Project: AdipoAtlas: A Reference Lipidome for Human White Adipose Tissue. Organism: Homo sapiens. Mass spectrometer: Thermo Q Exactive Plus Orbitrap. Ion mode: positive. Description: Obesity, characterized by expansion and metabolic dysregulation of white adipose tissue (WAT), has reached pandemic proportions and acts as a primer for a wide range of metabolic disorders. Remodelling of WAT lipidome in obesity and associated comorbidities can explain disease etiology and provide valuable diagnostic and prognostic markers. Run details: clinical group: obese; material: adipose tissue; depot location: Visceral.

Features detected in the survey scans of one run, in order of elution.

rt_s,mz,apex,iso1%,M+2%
460,841.716,7.4e5,-,-
461,821.651,7.0e5,60,-
461,435.306,5.4e5,-,-
461,832.657,4.3e5,-,-
461,170.027,2.6e5,-,-
461,823.609,2.3e5,-,-
461,728.577,4.7e5,25,-
461,559.033,3.3e5,72,-
462,819.144,2.1e5,92,-
462,807.635,1.4e6,52,-
462,372.273,3.2e5,45,-
463,783.638,1.1e6,55,-
463,727.573,8.7e5,-,-
463,829.532,2.1e5,-,-
463,412.304,8.8e5,55,-
463,818.641,2.0e5,-,-
464,158.154,6.4e5,-,-
465,232.120,3.7e5,-,-
466,199.189,9.4e5,-,-
466,200.997,2.6e6,-,-
466,790.678,1.1e6,-,-
466,771.638,9.2e5,53,-
466,837.683,9.1e5,49,17
466,388.801,9.0e5,51,-
466,779.603,6.5e5,57,-
466,829.716,4.8e5,72,27
466,825.625,3.3e5,53,-
466,427.328,3.2e5,-,-
466,796.638,2.7e5,-,-
466,398.790,2.2e5,-,-
466,756.609,2.2e5,-,-
466,691.575,2.1e5,49,-
466,434.327,2.0e5,-,-
467,677.560,8.7e5,-,-
467,588.718,2.8e5,-,-
467,420.320,2.8e5,-,-
467,425.836,2.2e5,-,-
467,776.603,2.0e5,-,-
467,214.095,4.8e5,-,-
467,419.809,2.8e5,-,-
467,397.787,2.1e5,-,-
468,737.641,1.3e6,-,-
468,413.312,9.4e5,54,-
468,398.288,4.6e5,-,-
468,775.660,7.8e5,-,-
468,399.296,7.8e5,55,-
468,823.667,5.8e5,65,-
468,678.563,4.4e5,22,-
468,433.825,3.3e5,-,-
468,792.626,2.3e5,89,-
469,781.620,2.5e6,44,9
469,831.695,7.0e5,62,-
469,743.606,6.0e5,63,-
469,795.635,3.5e5,-,-
469,442.812,2.2e5,-,-
469,797.594,3.1e5,42,-
470,428.796,1.9e5,-,-
471,159.970,1.7e6,-,-
471,210.059,8.3e5,-,-
471,588.384,3.0e5,-,-
471,158.013,1.3e6,5,-
471,385.280,1.0e6,42,-
471,778.610,2.8e5,70,-
472,751.572,7.4e5,56,-
472,563.347,4.8e5,-,-
472,384.272,4.4e5,55,-
472,767.604,2.3e5,53,-
472,165.051,1.4e6,-,-
472,769.562,3.8e5,47,-
472,405.794,3.4e5,63,-
472,454.389,2.7e5,-,-
472,764.595,2.0e5,120,-
473,718.594,2.6e6,29,-
473,739.572,3.8e5,44,-
473,414.780,2.1e5,54,-
473,750.580,2.1e5,89,-
473,300.301,4.3e5,-,-
473,409.231,2.5e5,-,-
474,736.565,2.7e5,111,-
474,386.239,2.1e5,-,-
475,741.531,1.4e6,32,-
475,703.608,1.2e6,-,-
475,715.576,7.0e5,42,-
475,363.163,6.9e5,24,-
475,379.137,2.6e5,-,-
475,391.778,1.5e6,14,-
475,341.181,6.9e5,19,-
475,731.535,4.5e5,65,24
475,401.266,4.5e5,-,-
475,819.515,2.5e5,52,-
475,763.551,2.1e5,-,-
476,159.970,1.4e6,-,-
476,370.257,6.1e5,-,-
476,518.819,2.2e5,-,-
476,722.549,1.5e6,91,-
476,727.563,1.0e6,23,-
476,175.892,6.1e5,-,-
476,704.611,5.5e5,-,-
476,232.120,3.8e5,-,-
476,714.560,3.6e5,96,-
